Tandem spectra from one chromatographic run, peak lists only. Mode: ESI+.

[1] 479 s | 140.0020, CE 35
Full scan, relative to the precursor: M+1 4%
69.0338 100
103.1144 39
109.0743 35

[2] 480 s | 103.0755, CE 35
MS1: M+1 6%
86.0967 100
60.0446 63
87.0088 55
76.0086 43

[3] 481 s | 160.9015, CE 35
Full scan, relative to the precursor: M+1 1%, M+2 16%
160.9018 100
71.6256 27
123.2780 22
62.9031 20
82.5140 19
99.8149 19
78.4021 19

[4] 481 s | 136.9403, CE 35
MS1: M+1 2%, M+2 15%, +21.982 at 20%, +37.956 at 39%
81.0702 100
119.0357 71
79.0545 55
57.9921 44
94.0653 41

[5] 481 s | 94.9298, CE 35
94.9299 100
62.0799 36
53.9977 35
76.0011 30

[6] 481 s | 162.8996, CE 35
57.0701 100
89.0600 70
55.0545 46
109.0130 42
145.0419 31
135.8381 30

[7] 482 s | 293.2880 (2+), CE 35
59.0495 100
149.0239 40
57.0703 38
71.0859 36
85.1016 36
160.9017 21
86.1048 21
60.0528 20
117.0915 17
58.0736 14
173.5344 14
135.1019 14
176.8758 13
72.0892 13
112.8964 10
366.9127 9
102.5920 8
51.9750 8
118.0949 8
120.8794 8
57.9868 7
551.7083 7
63.2988 7
152.0091 7
77.0891 7
342.5066 7
373.7042 7
376.3564 7
131.0404 7
80.8109 7
504.6952 7
170.4693 7
60.9990 6
86.7767 6
99.2775 6
103.7955 6

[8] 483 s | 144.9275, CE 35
144.9280 100
118.2161 61
126.8159 60
72.0447 57
70.2383 55
85.7276 55
54.4130 45
82.1371 44

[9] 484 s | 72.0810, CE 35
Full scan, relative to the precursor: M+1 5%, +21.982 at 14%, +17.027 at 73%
72.0812 100
55.2075 2

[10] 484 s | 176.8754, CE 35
176.8758 100
66.7489 10
53.4228 10
120.1862 10
84.7598 9
146.7099 9
57.6767 9

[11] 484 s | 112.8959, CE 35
112.8962 100
72.0810 70
102.9599 42
93.0078 41

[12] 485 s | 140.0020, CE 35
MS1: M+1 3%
69.0338 100
131.0188 41
58.9378 36

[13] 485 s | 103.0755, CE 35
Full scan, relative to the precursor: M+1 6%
86.0968 100
51.9321 97
91.8829 93
69.9774 89
66.0401 87
93.9315 86
72.0811 85
50.0049 85
57.9839 82
79.0804 79
78.9983 76
81.1125 76
66.9953 76
57.9738 75
76.9792 75
56.0685 73
56.9570 71
67.0634 66

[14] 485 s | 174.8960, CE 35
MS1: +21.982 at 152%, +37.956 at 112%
100.0760 100
60.5775 74
90.3462 70
131.7651 69
156.5711 64
160.9941 60
79.4912 58
118.6287 57
92.6846 57

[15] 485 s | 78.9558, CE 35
63.9979 100
51.3427 38
62.0843 31
62.6609 31

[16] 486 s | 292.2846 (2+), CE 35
59.0495 100
71.0859 52
85.1016 52
57.0702 42
117.0915 22
135.1021 17
275.2587 6
176.8755 5
160.9018 5
99.1171 5
141.1640 4
57.0338 3
69.0702 3
83.0859 3
97.1016 2
199.2065 2
112.8962 2
51.8767 1
55.0546 1
57.2089 1
121.9139 1
149.0233 1
109.5720 1
142.7145 1
53.1240 1
56.6762 1
117.4891 1
66.4512 1
71.9487 1
50.6178 1
114.6143 1
176.8845 1
71.7872 1
75.3258 1

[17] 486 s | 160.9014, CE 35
160.9018 100
102.0337 20
147.0255 19
87.0447 16
55.9951 16
50.0632 15

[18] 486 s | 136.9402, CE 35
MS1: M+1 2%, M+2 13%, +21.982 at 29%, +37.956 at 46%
81.0700 100
79.0546 43
74.1075 35
131.0107 34
91.9051 33

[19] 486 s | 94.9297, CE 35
94.9298 100
58.0421 52
89.0265 51
73.0932 47

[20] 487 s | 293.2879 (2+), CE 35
59.0495 100
71.0859 44
149.0239 40
85.1016 34
57.0701 32
160.9016 25
176.8759 25
86.1049 24
60.0527 24
173.5348 18
72.0892 17
58.0735 17
117.0916 16
135.1022 13
118.0950 9
178.8741 8
218.8606 8
84.0660 8
199.3056 8
65.9425 8
394.2498 8
455.4088 7
261.7570 7
154.0159 7
92.5837 7
125.6389 7
74.4510 7
119.3364 7
94.2924 7
60.5506 7
133.6180 7
64.7448 6
54.0495 6
50.5192 6

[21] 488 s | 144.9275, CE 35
59.4523 100
122.5243 96
124.8243 94

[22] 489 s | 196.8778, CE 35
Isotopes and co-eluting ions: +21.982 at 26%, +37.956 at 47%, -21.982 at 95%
196.8791 100
170.0214 85
71.9448 85
89.9498 81
57.0418 75

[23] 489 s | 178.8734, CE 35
178.8741 100
88.0219 88
109.0528 53
161.9541 52
69.0371 48

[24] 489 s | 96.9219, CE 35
72.7449 100
82.6401 100
50.8445 95
56.4269 81

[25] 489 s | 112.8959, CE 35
112.8961 100
84.0812 49
91.1608 41
53.0882 40
50.6961 39
65.4766 37
79.8317 36
72.3209 36
55.5738 36
76.5725 34

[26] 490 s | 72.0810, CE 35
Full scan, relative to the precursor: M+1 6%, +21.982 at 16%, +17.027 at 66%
72.0812 100
58.2378 3
62.7226 3
51.7310 3
67.3224 3
57.7964 3
58.7375 2
59.6742 2
50.0289 2
59.0901 2

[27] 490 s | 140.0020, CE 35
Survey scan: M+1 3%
69.0337 100
98.9756 32
126.0519 31

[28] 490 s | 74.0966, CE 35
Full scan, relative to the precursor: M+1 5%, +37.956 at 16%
74.0968 100
51.4913 10

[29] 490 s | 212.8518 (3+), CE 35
212.8528 100
114.8934 34
112.1122 29
112.8961 27
272.7551 21
63.4086 20
334.4987 20
65.2817 20
599.4564 19
607.5862 19
250.4824 19
70.0686 19
114.1299 17
64.7644 17
117.5480 17
62.4890 16
154.5800 16

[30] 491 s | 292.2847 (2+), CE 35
59.0495 100
71.0859 52
85.1016 47
57.0702 40
117.0914 22
135.1019 15
275.2593 6
160.9016 5
99.1171 4
176.8755 4
141.1639 3
57.0337 3
69.0700 3
173.5464 3
83.0858 3
97.1013 2
55.0544 1
54.2325 1
53.2871 1
314.8836 1
392.5803 1
78.0717 1
237.1930 1
172.4980 1
55.5604 1
72.7306 1
109.5941 1
66.9453 1
74.8289 1

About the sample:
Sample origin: Vibrio cholerae
Acquired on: Thermo Fusion Orbitrap
Sample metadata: material: bacterial cells; strain: N16961 background; method: hilic pos
Data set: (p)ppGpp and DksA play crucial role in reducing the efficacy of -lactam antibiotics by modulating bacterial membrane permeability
